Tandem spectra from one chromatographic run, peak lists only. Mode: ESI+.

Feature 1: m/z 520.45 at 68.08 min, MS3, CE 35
strong (over 40%): 337.2374. medium (10 to 40%): 443.3366 / 180.9917. weak (up to 10%): 245.2332 / 263.1931 / 502.4333 / 492.2998 / 177.2193 / 161.3509.

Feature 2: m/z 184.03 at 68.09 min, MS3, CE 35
strong (over 40%): 85.9427 / 124.9265. weak (up to 10%): 59.8251.

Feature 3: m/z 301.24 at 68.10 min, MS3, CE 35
strong (over 40%): 283.3781. medium (10 to 40%): 271.3948 / 265.4281. weak (up to 10%): 266.4456 / 239.4341 / 270.7719.

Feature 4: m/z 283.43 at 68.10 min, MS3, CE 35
strong (over 40%): 265.3799 / 253.3354. medium (10 to 40%): 266.3486. weak (up to 10%): 254.1937 / 123.7258.

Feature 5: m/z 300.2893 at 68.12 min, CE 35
strong (over 40%): 282.2857. weak (up to 10%): 264.3224.

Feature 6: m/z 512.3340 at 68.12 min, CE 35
strong (over 40%): 494.4813. medium (10 to 40%): 184.0901.

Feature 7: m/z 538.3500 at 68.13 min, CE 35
strong (over 40%): 520.4349. medium (10 to 40%): 184.0784.

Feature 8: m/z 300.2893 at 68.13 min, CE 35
strong (over 40%): 283.2935. weak (up to 10%): 265.1550 / 248.2366.

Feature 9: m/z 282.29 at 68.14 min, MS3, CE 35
strong (over 40%): 264.2992. medium (10 to 40%): 252.3560 / 265.2736 / 120.9590 / 135.0113 / 247.3179. weak (up to 10%): 94.9911 / 80.9378 / 108.9038 / 93.0648.

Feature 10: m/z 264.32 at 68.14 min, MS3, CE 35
strong (over 40%): 120.9196 / 247.3840 / 152.2838 / 208.2687 / 156.1879. medium (10 to 40%): 80.7992 / 168.2499 / 135.0038.

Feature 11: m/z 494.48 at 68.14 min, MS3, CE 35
strong (over 40%): 311.4020. medium (10 to 40%): 417.3643. weak (up to 10%): 476.5514 / 184.2200 / 219.2525 / 281.3179 / 181.0345 / 240.0303.

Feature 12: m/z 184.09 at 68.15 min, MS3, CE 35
strong (over 40%): 85.9103 / 125.0023. weak (up to 10%): 60.0343.

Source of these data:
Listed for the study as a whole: food metagenome, blank sample
MS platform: LTQ-FT (Thermo Fisher Scientific)
Sample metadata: organism: food metagenome; food: Bread
Project: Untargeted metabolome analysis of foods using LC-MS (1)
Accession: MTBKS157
